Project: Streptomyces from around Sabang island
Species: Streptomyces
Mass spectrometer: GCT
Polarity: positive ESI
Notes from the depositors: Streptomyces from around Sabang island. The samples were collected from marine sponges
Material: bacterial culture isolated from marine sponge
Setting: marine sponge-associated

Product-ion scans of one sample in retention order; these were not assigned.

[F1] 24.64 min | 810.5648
810.5604, 999 | 761.5339, 358 | 355.2580, 351 | 797.5515, 284 | 743.5239, 280
353.2386, 272 | 794.5232, 260 | 779.5309, 236 | 371.2591, 177 | 716.5529, 177

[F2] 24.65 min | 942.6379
343.1227, 999 | 480.3460, 729 | 340.1052, 659 | 388.1774, 559 | 344.1551, 470
673.2621, 470 | 440.1185, 460 | 809.5449, 460 | 471.2616, 450 | 399.1176, 440

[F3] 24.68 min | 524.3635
291.2287, 999 | 121.0652, 543 | 133.0854, 249 | 335.2496, 241 | 273.2189, 204
292.2330, 198 | 353.2173, 187 | 522.3225, 159 | 309.1819, 152 | 103.0504, 132

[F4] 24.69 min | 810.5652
810.5550, 999 | 353.2439, 214 | 355.2586, 203 | 794.5456, 192 | 793.5215, 165
797.5595, 124 | 779.5288, 109 | 743.5326, 97 | 761.5300, 93 | 291.2312, 83

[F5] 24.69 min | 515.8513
445.3055, 999 | 463.3185, 671 | 353.2371, 420 | 446.3134, 291 | 464.3206, 250
370.2855, 242 | 91.0495, 238 | 356.2813, 226 | 465.3327, 170 | 359.1019, 135

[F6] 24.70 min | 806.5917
806.5816, 999 | 793.5380, 649 | 790.5601, 281 | 789.5586, 248 | 133.0910, 193
291.2310, 171 | 343.1311, 125 | 791.5400, 107 | 359.0951, 93 | 327.2025, 91

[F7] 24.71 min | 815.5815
356.2624, 999 | 521.3204, 769 | 354.2433, 724 | 763.5571, 692 | 353.2386, 627
762.5399, 608 | 343.1373, 583 | 799.5731, 550 | 744.5273, 500 | 355.2632, 416

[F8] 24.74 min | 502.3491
291.2309, 999 | 121.0656, 327 | 292.2357, 287 | 133.0839, 258 | 91.0527, 257
105.0735, 223 | 327.1986, 218 | 93.0664, 190 | 273.2197, 185 | 484.3465, 183

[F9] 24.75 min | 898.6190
343.1324, 999 | 883.5755, 896 | 882.6069, 508 | 628.4448, 482 | 647.0012, 448
586.2551, 422 | 874.3893, 396 | 630.8798, 388 | 292.2200, 379 | 385.1526, 370

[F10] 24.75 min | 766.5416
766.5305, 999 | 749.5059, 218 | 750.5043, 87 | 764.5550, 44 | 291.2282, 32
449.3629, 27 | 121.0640, 25 | 343.1327, 22 | 751.5162, 22 | 335.2588, 18

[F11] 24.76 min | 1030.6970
1030.6832, 999 | 291.2279, 65 | 1013.6574, 43 | 343.1307, 42 | 449.3763, 39
663.2735, 31 | 359.1073, 29 | 279.1737, 25 | 473.2527, 22 | 292.2430, 21

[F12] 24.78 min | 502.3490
291.2297, 999 | 121.0608, 470 | 292.2310, 300 | 309.1935, 174 | 91.0493, 171
335.2502, 163 | 353.2141, 147 | 105.0688, 128 | 103.0476, 123 | 133.0894, 122

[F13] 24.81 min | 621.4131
621.4166, 999 | 321.1471, 122 | 362.1708, 48 | 603.4099, 39 | 365.1843, 39
307.1308, 34 | 323.1870, 26 | 491.2958, 23 | 353.2376, 21 | 604.4273, 19

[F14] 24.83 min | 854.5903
854.5784, 999 | 838.5571, 698 | 839.5714, 347 | 291.2233, 147 | 760.5518, 135
761.5724, 103 | 324.3232, 90 | 837.5168, 90 | 133.0809, 87 | 117.0657, 85

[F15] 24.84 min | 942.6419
291.2316, 999 | 927.5958, 493 | 133.0811, 315 | 292.2338, 307 | 344.1286, 303
612.4387, 270 | 625.4069, 236 | 136.0835, 232 | 926.6288, 232 | 92.0519, 228

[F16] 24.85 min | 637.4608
483.3908, 999 | 619.4408, 651 | 637.4540, 596 | 484.3923, 362 | 620.4501, 219
321.1476, 186 | 635.4362, 151 | 343.1259, 108 | 145.1285, 102 | 128.1064, 66

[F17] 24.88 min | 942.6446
926.6048, 999 | 343.1229, 941 | 927.6075, 919 | 292.2373, 756 | 291.2255, 513
134.0831, 349 | 133.0843, 345 | 928.6065, 300 | 942.6482, 300 | 909.5742, 287

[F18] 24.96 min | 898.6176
883.5734, 999 | 882.5798, 933 | 291.2368, 871 | 343.1320, 867 | 884.5912, 766
345.1214, 502 | 344.1355, 449 | 384.1735, 449 | 622.2721, 405 | 293.2399, 312

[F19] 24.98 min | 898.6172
883.5908, 999 | 291.2269, 533 | 882.5900, 359 | 292.2279, 348 | 344.1282, 320
343.1467, 256 | 898.6094, 193 | 121.0630, 183 | 621.2489, 176 | 133.0909, 172

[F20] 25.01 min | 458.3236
121.0633, 999 | 291.2314, 997 | 91.0494, 350 | 439.2932, 309 | 133.0851, 292
103.0537, 235 | 315.1849, 229 | 415.2537, 203 | 335.2581, 199 | 343.2062, 193

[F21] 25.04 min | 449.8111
121.0576, 999 | 291.2262, 659 | 371.2271, 659 | 105.0608, 609 | 278.2281, 524
416.2681, 524 | 414.2982, 517 | 448.2769, 482 | 311.2141, 361 | 382.1013, 361

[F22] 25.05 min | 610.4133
456.3451, 999 | 457.3477, 352 | 592.3980, 225 | 100.0727, 149 | 610.4103, 89
593.4078, 86 | 301.1366, 54 | 474.3590, 47 | 383.2008, 44

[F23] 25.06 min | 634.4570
634.4520, 999 | 617.4230, 667 | 618.4282, 227 | 491.2847, 114 | 632.3945, 111
291.2319, 69 | 335.2552, 66 | 619.4226, 66 | 496.3327, 33 | 121.0588, 31

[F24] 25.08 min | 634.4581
634.4504, 999 | 617.4227, 641 | 618.4302, 223 | 491.2821, 103 | 291.2321, 97
619.4270, 66 | 335.2560, 63 | 121.0657, 46 | 632.3902, 42 | 133.0889, 27

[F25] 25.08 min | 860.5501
860.5486, 999 | 727.4589, 585 | 344.1206, 169 | 362.1497, 153 | 487.2032, 140
355.2123, 137 | 568.2781, 134 | 765.5215, 132 | 357.1897, 129 | 292.0532, 124

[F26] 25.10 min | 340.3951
340.3915, 999 | 301.1388, 285 | 293.2092, 12

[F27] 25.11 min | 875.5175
343.1283, 999 | 477.2648, 726 | 476.2917, 659 | 109.0916, 509 | 313.2875, 500
579.3448, 490 | 528.1934, 462 | 623.4702, 462 | 558.1862, 452 | 572.0924, 452

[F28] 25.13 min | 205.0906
121.0364, 999 | 94.0240, 315 | 120.0418, 297 | 149.0313, 288 | 174.1932, 117

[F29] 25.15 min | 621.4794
355.2615, 999 | 356.2673, 209 | 343.1313, 113 | 373.2768, 100 | 585.4407, 64
357.2681, 57 | 313.2121, 49 | 337.2575, 42 | 374.2778, 41

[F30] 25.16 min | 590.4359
573.3993, 999 | 447.2557, 318 | 574.4026, 280 | 291.2316, 204 | 448.2607, 88
575.4053, 76 | 335.2565, 68 | 292.2332, 52 | 133.0842, 42 | 403.2340, 41
